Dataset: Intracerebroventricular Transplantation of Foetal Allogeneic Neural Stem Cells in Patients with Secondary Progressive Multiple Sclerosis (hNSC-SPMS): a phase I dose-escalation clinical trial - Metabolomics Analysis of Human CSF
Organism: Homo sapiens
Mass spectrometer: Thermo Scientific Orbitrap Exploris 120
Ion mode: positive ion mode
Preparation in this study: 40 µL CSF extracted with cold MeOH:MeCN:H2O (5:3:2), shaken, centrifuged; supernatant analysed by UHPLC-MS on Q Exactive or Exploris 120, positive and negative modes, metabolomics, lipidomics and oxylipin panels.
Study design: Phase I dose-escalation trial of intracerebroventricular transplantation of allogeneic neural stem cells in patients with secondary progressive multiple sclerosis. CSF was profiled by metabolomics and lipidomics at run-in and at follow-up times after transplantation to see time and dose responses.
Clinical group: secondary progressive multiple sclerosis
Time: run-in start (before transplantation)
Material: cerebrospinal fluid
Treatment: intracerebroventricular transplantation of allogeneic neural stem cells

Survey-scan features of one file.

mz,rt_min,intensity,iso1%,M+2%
90.0551,0.69,5.3e5,-,-
842.5945,0.69,4.7e5,-,-
614.7541,0.69,4.2e5,-,-
550.8046,0.69,4.2e5,-,-
666.7218,0.69,4.1e5,-,-
788.6304,0.69,4.0e5,-,-
608.7632,0.69,3.9e5,-,-
436.8841,0.69,3.8e5,-,-
784.6354,0.69,3.7e5,-,-
510.8167,0.69,3.3e5,-,-
556.7954,0.69,3.2e5,-,-
263.0083,0.69,2.1e5,-,-
263.0269,0.69,1.8e5,-,-
792.8215,0.69,1.5e5,-,-
604.9359,0.69,8.8e4,-,-
261.0112,0.69,7.2e5,-,-
499.0334,0.69,4.0e5,-,-
616.9477,0.69,3.0e5,-,-
614.9508,0.69,2.1e5,-,-
85.0285,0.69,2.0e5,-,-
87.0805,0.69,1.7e5,-,-
238.9669,0.70,6.7e5,-,-
332.0951,0.70,6.6e5,-,-
249.1557,0.70,5.0e5,-,-
127.0391,0.70,4.4e5,-,-
231.1451,0.70,4.3e5,-,-
211.0189,0.70,4.2e5,-,-
310.1132,0.70,3.9e5,-,-
354.0772,0.70,3.6e5,-,-
365.1054,0.70,3.5e5,-,-
119.0855,0.70,3.2e5,-,-
276.1190,0.70,3.1e5,-,-
133.0738,0.70,2.5e5,-,-
103.0392,0.70,2.2e5,-,-
233.0631,0.70,2.1e5,-,-
162.9977,0.70,2.0e5,-,-
335.0949,0.70,1.8e5,-,-
87.0442,0.70,1.6e5,-,-
117.0548,0.70,1.3e5,-,-
129.0660,0.70,1.3e5,-,-
99.0443,0.70,1.2e5,-,-
245.1356,0.70,3.2e5,-,-
170.0326,0.70,3.0e5,-,-
263.1461,0.70,2.3e5,-,-
146.1176,0.70,2.3e5,-,-
579.1715,0.70,1.3e5,-,-
277.0894,0.70,1.1e5,-,-
187.0577,0.71,5.4e5,-,-
244.0791,0.71,4.3e5,-,-
116.0707,0.71,2.2e5,-,-
129.0547,0.71,1.4e5,-,-
197.0896,0.71,1.4e5,-,-
235.0788,0.71,1.0e5,-,-
360.1013,0.71,6.0e4,-,-
212.1029,0.71,6.9e5,-,-
256.0927,0.71,6.5e5,-,-
211.0689,0.71,6.4e5,-,-
247.1288,0.71,6.2e5,-,-
247.0924,0.71,6.1e5,-,-
158.1175,0.71,5.6e5,-,-
141.0183,0.71,5.3e5,-,-
283.1400,0.71,4.9e5,-,-
314.0846,0.71,4.8e5,-,-
233.1131,0.71,4.8e5,-,-
183.0844,0.71,4.5e5,-,-
274.0921,0.71,4.5e5,-,-
173.0420,0.71,4.4e5,-,-
153.0406,0.71,4.4e5,-,-
148.0604,0.71,4.0e5,-,-
157.0971,0.71,3.9e5,-,-
171.1127,0.71,3.7e5,-,-
176.1280,0.71,3.5e5,-,-
290.1597,0.71,3.4e5,-,-
217.1546,0.71,2.7e5,-,-
194.1175,0.71,2.7e5,-,-
305.0979,0.71,2.7e5,-,-
257.0743,0.71,2.5e5,-,-
246.0907,0.71,2.5e5,-,-
163.1229,0.71,2.4e5,-,-
152.0473,0.71,2.4e5,-,-
212.9995,0.71,2.4e5,-,-
186.1124,0.71,2.4e5,-,-
115.0503,0.71,2.4e5,-,-
291.0699,0.71,2.3e5,-,-
246.1084,0.71,2.3e5,-,-
224.1281,0.71,2.3e5,-,-
178.0862,0.71,2.1e5,-,-
113.0347,0.71,2.1e5,-,-
143.0815,0.71,2.0e5,-,-
269.0743,0.71,2.0e5,-,-
142.0863,0.71,2.0e5,-,-
267.0087,0.71,2.0e5,-,-
138.0550,0.71,1.9e5,-,-
279.5700,0.71,1.8e5,-,-
188.1280,0.71,1.7e5,-,-
148.0968,0.71,1.7e5,-,-
228.0867,0.71,1.7e5,-,-
157.0131,0.71,1.6e5,-,-
144.9821,0.71,1.6e5,-,-
280.5709,0.71,1.6e5,-,-
251.0137,0.71,1.6e5,-,-
97.0761,0.71,1.6e5,-,-
209.0556,0.71,1.5e5,-,-
292.1026,0.71,1.5e5,-,-
281.5724,0.71,1.5e5,-,-
218.9876,0.71,1.4e5,-,-
172.1331,0.71,1.3e5,-,-
168.0644,0.71,1.3e5,-,-
186.0760,0.71,1.2e5,-,-
108.0810,0.71,1.2e5,-,-
139.0502,0.71,9.7e4,-,-
125.0710,0.71,9.6e4,-,-
557.1335,0.71,9.2e4,-,-
133.0608,0.71,5.8e4,-,-
148.0426,0.71,4.9e5,-,-
232.1543,0.71,4.6e5,-,-
242.9819,0.71,3.8e5,-,-
193.0971,0.71,3.0e5,-,-
96.0445,0.71,2.8e5,-,-
94.0653,0.71,2.7e5,-,-
111.0555,0.71,2.6e5,-,-
153.0658,0.71,2.6e5,-,-
146.0812,0.71,2.0e5,-,-
102.1279,0.71,1.7e5,-,-
148.9821,0.71,1.5e5,-,-
174.1124,0.71,1.4e5,-,-
253.2162,0.71,1.4e5,-,-
106.0500,0.71,1.3e5,-,-
212.0430,0.71,1.3e5,-,-
256.2635,0.71,1.3e5,-,-
133.0496,0.71,1.2e5,-,-
189.0388,0.71,1.1e5,-,-
150.9978,0.71,9.7e4,-,-
152.0706,0.71,6.9e4,-,-
362.2255,0.71,5.4e4,-,-
84.0445,0.72,5.7e5,-,-
445.1202,0.72,5.7e5,33,-
250.0379,0.72,5.1e5,-,-
271.2268,0.72,3.5e5,-,-
217.1045,0.72,3.0e5,-,-
477.1464,0.72,2.9e5,-,-
102.0551,0.72,2.6e5,-,-
593.1581,0.72,1.6e5,56,-
269.2111,0.72,1.5e5,-,-
128.0707,0.72,1.4e5,-,-
272.0199,0.72,1.4e5,-,-
173.0786,0.72,1.2e5,-,-
151.0353,0.72,1.1e5,-,-
260.1062,0.72,1.1e5,-,-
520.1391,0.72,1.1e5,-,-
269.1384,0.72,7.5e4,-,-
135.0029,0.72,5.4e5,-,-
82.9450,0.72,4.4e5,-,-
132.9873,0.72,4.1e5,-,-
219.0265,0.72,4.0e5,-,-
172.9769,0.72,2.3e5,-,-
171.1492,0.72,1.8e5,-,-
263.0163,0.72,1.4e5,-,-
96.9219,0.72,1.1e5,-,-
210.0501,0.72,9.4e4,-,-
285.2424,0.72,8.7e4,-,-
575.1054,0.72,4.7e4,-,-
216.9227,0.73,1.3e5,-,-
208.8909,0.73,1.3e5,-,-
233.9821,0.73,6.4e4,-,-
479.1425,0.73,6.1e4,-,-
308.8786,0.73,5.0e4,-,-
668.1774,0.73,4.9e4,-,-
192.0436,0.73,4.6e4,-,-
87.0917,0.73,4.6e4,-,-
376.7321,0.73,4.2e4,-,-
308.9547,0.73,3.9e4,-,-
297.2425,0.73,1.2e5,-,-
265.9980,0.73,1.2e5,-,-
273.0969,0.73,9.2e4,-,-
374.7350,0.73,9.0e4,-,-
441.1885,0.73,7.0e4,-,-
170.9698,0.73,5.0e4,-,-
649.1245,0.73,4.8e4,-,-
267.9950,0.73,4.4e4,-,-
322.9639,0.73,4.3e4,-,-
314.7794,0.74,1.4e5,-,-
372.7380,0.74,1.1e5,-,-
312.7823,0.74,7.7e4,-,-
188.0706,0.74,7.1e4,-,-
370.7409,0.74,6.8e4,-,-
230.0214,0.74,6.3e4,-,-
430.6967,0.74,5.9e4,-,-
239.1489,0.74,5.0e4,-,-
296.9255,0.74,4.0e4,-,-
582.2075,0.75,5.7e4,-,-
491.1620,0.75,3.8e4,-,-
284.1340,0.75,3.9e4,-,-
185.1284,0.76,1.4e5,-,-
205.0971,0.76,9.2e4,-,-
205.0642,0.76,4.0e4,-,-
432.6938,0.76,5.9e4,-,-
316.7764,0.78,7.0e4,-,-
147.0029,0.78,5.2e4,-,-
150.0583,0.79,1.2e5,-,-
212.0431,0.79,7.5e4,-,-
258.9801,0.79,4.5e5,6,-
316.9387,0.79,1.7e5,-,-
252.9721,0.79,6.0e4,-,-
338.9208,0.79,4.7e4,-,-
318.9359,0.80,6.0e4,-,-
203.9747,0.80,5.5e4,-,-
451.0073,0.80,5.3e4,-,-
472.9891,0.80,3.8e4,-,-
172.9563,0.80,4.1e5,4,34
149.9404,0.80,6.0e4,-,-
110.5217,0.81,4.7e4,-,-
94.0452,0.82,2.1e5,-,-
131.9299,0.82,8.2e4,-,-
175.9546,0.82,6.3e4,-,-
105.5201,0.82,5.9e4,-,-
82.5372,0.82,6.5e5,-,-
110.0202,0.82,5.5e5,-,-
99.0138,0.82,1.1e5,-,-
134.0393,0.82,5.6e4,-,-
127.9794,0.82,5.5e4,-,-
158.9977,0.82,4.5e4,-,-
167.0128,0.84,3.9e4,-,-
182.0291,0.84,5.8e4,-,-
143.0396,0.84,4.9e4,-,-
106.5203,0.84,4.3e4,-,-
177.0083,0.85,5.0e4,-,-
90.0085,0.85,7.1e4,-,-
186.0086,0.85,6.1e4,-,-
149.9560,0.86,7.4e4,-,-
141.0183,0.86,4.2e4,-,-
177.0394,0.86,1.4e5,-,-
275.8888,0.87,3.7e4,-,-
170.9817,0.87,1.1e5,-,-
214.0035,0.87,9.5e4,-,-
217.0032,0.87,6.6e4,-,-
184.9855,0.88,2.2e5,-,-
190.9875,0.88,2.1e5,-,-
126.9717,0.88,1.5e5,-,-
169.9773,0.88,9.1e4,-,-
303.8838,0.88,5.5e4,-,-
162.9926,0.88,6.1e4,-,-
162.9674,0.89,4.1e4,-,-
204.1230,0.89,5.6e5,10,-
173.9803,0.89,7.9e4,-,-
189.0870,0.89,4.2e4,-,-
161.9696,0.89,4.1e4,-,-
173.0420,0.90,5.6e5,-,-
141.9586,0.90,4.2e5,-,-
159.9691,0.90,1.7e5,-,-
137.9876,0.90,1.4e5,-,-
185.9834,0.90,1.2e5,-,-
186.9927,0.90,9.1e4,-,-
115.0504,0.90,8.8e4,-,-
135.0030,0.90,8.3e4,-,-
211.0689,0.90,7.6e4,-,-
353.2663,0.90,7.5e4,-,-
143.9590,0.90,4.7e4,-,-
140.9958,0.90,4.6e4,-,-
373.0981,0.90,3.2e5,-,-
140.9872,0.90,2.4e5,-,-
230.9825,0.90,1.9e5,-,-
447.1165,0.90,1.2e5,-,-
245.0268,0.90,9.6e4,-,-
202.9875,0.90,4.5e4,-,-
148.0427,0.91,5.1e5,-,-
233.9821,0.91,4.0e5,-,-
166.0723,0.91,1.5e5,-,-
133.0319,0.91,1.4e5,-,-
275.0086,0.91,9.7e4,-,-
256.1027,0.91,5.3e4,-,-
101.0114,0.91,3.8e4,-,-
193.0343,0.91,7.0e5,-,-
313.2738,0.91,6.7e5,-,-
212.0078,0.91,5.8e5,-,-
262.1285,0.91,5.5e5,-,-
159.0277,0.91,5.4e5,-,-
157.0132,0.91,4.8e5,-,-
409.0195,0.91,3.8e5,-,-
247.1289,0.91,3.5e5,-,-
393.9829,0.91,3.2e5,-,-
139.0026,0.91,3.0e5,-,-
359.3157,0.91,2.9e5,-,-
290.9784,0.91,2.9e5,-,-
442.9762,0.91,2.9e5,-,-
145.5128,0.91,2.6e5,-,-
204.0190,0.91,2.4e5,-,-
229.1547,0.91,2.4e5,-,-
291.9761,0.91,2.3e5,-,-
407.0309,0.91,2.2e5,-,-
435.9774,0.91,1.9e5,-,-
255.2319,0.91,1.9e5,-,-
291.9875,0.91,1.6e5,-,-
307.0241,0.91,1.5e5,-,-
157.0208,0.91,1.4e5,-,-
205.0287,0.91,1.4e5,-,-
415.9648,0.91,1.3e5,-,-
291.0823,0.91,1.0e5,-,-
124.0394,0.91,9.5e4,-,-
328.9834,0.91,9.4e4,-,-
154.5181,0.91,8.7e4,-,-
125.0711,0.91,8.5e4,-,-
224.1281,0.91,8.3e4,-,-
256.0302,0.91,8.3e4,-,-
261.0092,0.91,8.0e4,-,-
139.0502,0.91,7.7e4,-,-
305.9672,0.91,7.4e4,-,-
423.0083,0.91,7.2e4,-,-
476.3219,0.91,7.1e4,-,-
459.9547,0.91,7.0e4,-,-
149.0320,0.91,7.0e4,-,-
369.3516,0.91,6.5e4,-,-
284.1340,0.91,6.4e4,-,-
279.2319,0.91,6.0e4,-,-
262.9978,0.91,5.9e4,-,-
123.0554,0.91,5.8e4,-,-
460.9626,0.91,5.4e4,-,-
205.9871,0.91,5.4e4,-,-
174.0341,0.91,5.2e4,-,-
202.0291,0.91,4.9e4,-,-
112.0395,0.91,4.8e4,-,-
257.2111,0.91,4.6e4,-,-
176.0281,0.91,4.3e4,-,-
189.0393,0.91,3.7e4,-,-
74.0600,0.92,5.1e5,-,-
369.1293,0.92,4.4e5,-,-
297.0825,0.92,3.4e5,-,-
429.0252,0.92,3.0e5,-,-
113.0347,0.92,3.0e5,-,-
343.2115,0.92,2.9e5,-,-
519.1391,0.92,2.5e5,-,-
219.9665,0.92,2.5e5,-,-
241.1546,0.92,2.1e5,-,-
283.2632,0.92,1.9e5,-,-
245.0768,0.92,1.6e5,-,-
224.0632,0.92,1.3e5,-,-
355.0699,0.92,1.3e5,27,-
313.0643,0.92,1.1e5,-,-
303.2530,0.92,9.1e4,-,-
285.9848,0.92,9.0e4,-,-
240.9872,0.92,9.0e4,-,-
90.0551,0.92,9.0e4,-,-
237.2213,0.92,8.9e4,-,-
667.1770,0.92,8.8e4,-,-
99.0443,0.92,8.1e4,-,-
291.9512,0.92,8.0e4,-,-
261.1445,0.92,7.9e4,-,-
251.9927,0.92,7.6e4,-,-
275.1239,0.92,7.1e4,-,-
495.9318,0.92,6.8e4,-,-
133.0496,0.92,6.5e4,-,-
267.1955,0.92,6.1e4,-,-
334.9656,0.92,5.7e4,-,-
160.0968,0.92,5.3e4,-,-
272.0079,0.92,5.2e4,-,-
294.9595,0.92,5.1e4,-,-
281.9224,0.92,5.0e4,-,-
241.2162,0.92,4.6e4,-,-
100.0395,0.92,4.4e4,-,-
107.0399,0.92,4.3e4,-,-
285.2061,0.92,4.2e4,-,-
251.2006,0.92,3.7e4,-,-
250.0380,0.92,5.9e5,8,-
119.0857,0.92,4.6e5,11,-
121.0649,0.92,3.7e5,9,-
361.2222,0.92,2.4e5,-,-
136.0757,0.92,2.2e5,-,-
152.0473,0.92,2.1e5,-,-
299.2581,0.92,1.8e5,-,-
170.0964,0.92,1.3e5,-,-
268.1040,0.92,1.3e5,-,-
391.1110,0.92,1.2e5,-,-
147.0441,0.92,1.2e5,-,-
178.0993,0.92,1.1e5,-,-
201.9558,0.92,1.1e5,-,-
117.0548,0.92,1.0e5,-,-
163.0602,0.92,9.6e4,-,-
123.0442,0.92,8.0e4,-,-
537.1498,0.92,7.5e4,-,-
174.1277,0.92,7.4e4,-,-
225.0604,0.92,7.0e4,-,-
76.0393,0.92,6.4e4,-,-
224.0670,0.92,6.0e4,-,-
333.9822,0.92,5.9e4,-,-
595.1374,0.92,5.8e4,-,-
299.0793,0.92,5.4e4,-,-
643.0349,0.92,5.2e4,-,-
83.0857,0.92,5.2e4,-,-
113.0599,0.92,4.6e4,-,-
186.0761,0.92,4.4e4,-,-
451.0074,0.92,4.4e4,-,-
85.0285,0.92,3.9e4,-,-
102.0916,0.92,3.7e4,-,-
96.0446,0.93,2.0e5,-,-
162.0761,0.93,1.6e5,-,-
184.0580,0.93,1.2e5,-,-
199.0842,0.93,1.2e5,-,-
171.1129,0.93,8.1e4,-,-
136.0619,0.93,8.1e4,-,-
88.0758,0.93,5.3e4,-,-
